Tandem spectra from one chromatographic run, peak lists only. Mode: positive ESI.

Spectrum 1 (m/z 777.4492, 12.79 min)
194.0954 268
207.0916 219
235.0959 170
237.1126 999
238.1158 177
401.2968 236
571.3548 166
589.3761 166
629.3915 179
759.4315 280

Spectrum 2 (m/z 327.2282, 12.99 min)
125.0973 95
137.9598 92
153.1295 106
165.1280 93
202.8621 99
230.8621 96
237.0368 102
284.2906 199
325.1434 99
327.2279 999

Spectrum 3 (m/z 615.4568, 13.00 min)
196.1369 154
264.1378 151
297.1429 149
335.2192 154
336.2165 144
337.2305 287
595.4147 147
613.4434 705
613.5375 190
615.4580 999

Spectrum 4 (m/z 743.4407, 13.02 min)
171.0698 274
207.0927 275
225.1022 999
235.0969 253
237.1118 229
395.1619 645
509.3560 244
697.4194 374
698.4243 233
725.4283 344

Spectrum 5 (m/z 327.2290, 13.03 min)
116.9723 82
119.1103 100
152.1448 86
165.1127 92
190.0632 92
203.1072 85
215.8843 97
285.1104 86
325.2156 145
327.2293 999

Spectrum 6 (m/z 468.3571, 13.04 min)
140.0691 92
164.0112 47
186.0666 228
237.1336 56
265.1533 54
297.1328 51
305.2849 188
306.2794 57
465.3869 63
468.3576 999

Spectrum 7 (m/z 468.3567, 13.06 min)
126.0553 64
135.1170 67
145.0864 67
150.0581 65
186.0637 362
305.2830 96
374.2302 60
391.0615 61
466.5319 79
468.3570 999

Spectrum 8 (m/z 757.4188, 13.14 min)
207.0899 889
225.1008 330
235.0978 999
237.1143 260
437.1490 591
438.1457 229
469.3250 290
494.3412 229
509.3482 393
537.3593 240

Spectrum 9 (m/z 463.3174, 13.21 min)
98.9850 148
131.0059 159
165.0894 327
174.9854 175
189.0034 185
213.0473 164
341.1940 243
359.2082 312
461.4823 155
463.3170 999

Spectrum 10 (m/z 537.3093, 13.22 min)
143.1131 70
171.1149 72
183.0775 78
213.1080 77
259.1318 76
499.0420 72
534.4102 89
535.2693 172
535.3260 104
537.3088 999

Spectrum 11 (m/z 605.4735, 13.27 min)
133.1326 100
146.1093 88
301.1478 114
307.2230 203
308.2243 113
321.2380 240
547.2253 88
603.4124 115
603.4513 94
605.4744 999

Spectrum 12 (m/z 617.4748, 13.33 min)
147.1258 119
293.2020 227
337.2350 538
338.2338 140
339.2462 260
455.9891 119
477.9946 154
540.0097 140
615.4604 538
617.4773 999

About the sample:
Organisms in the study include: Homo sapiens, Rattus norvegicus
Instrument: maXis
Preparation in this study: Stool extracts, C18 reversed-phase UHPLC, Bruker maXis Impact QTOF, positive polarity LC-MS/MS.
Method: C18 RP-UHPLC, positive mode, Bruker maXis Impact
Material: stool
Project: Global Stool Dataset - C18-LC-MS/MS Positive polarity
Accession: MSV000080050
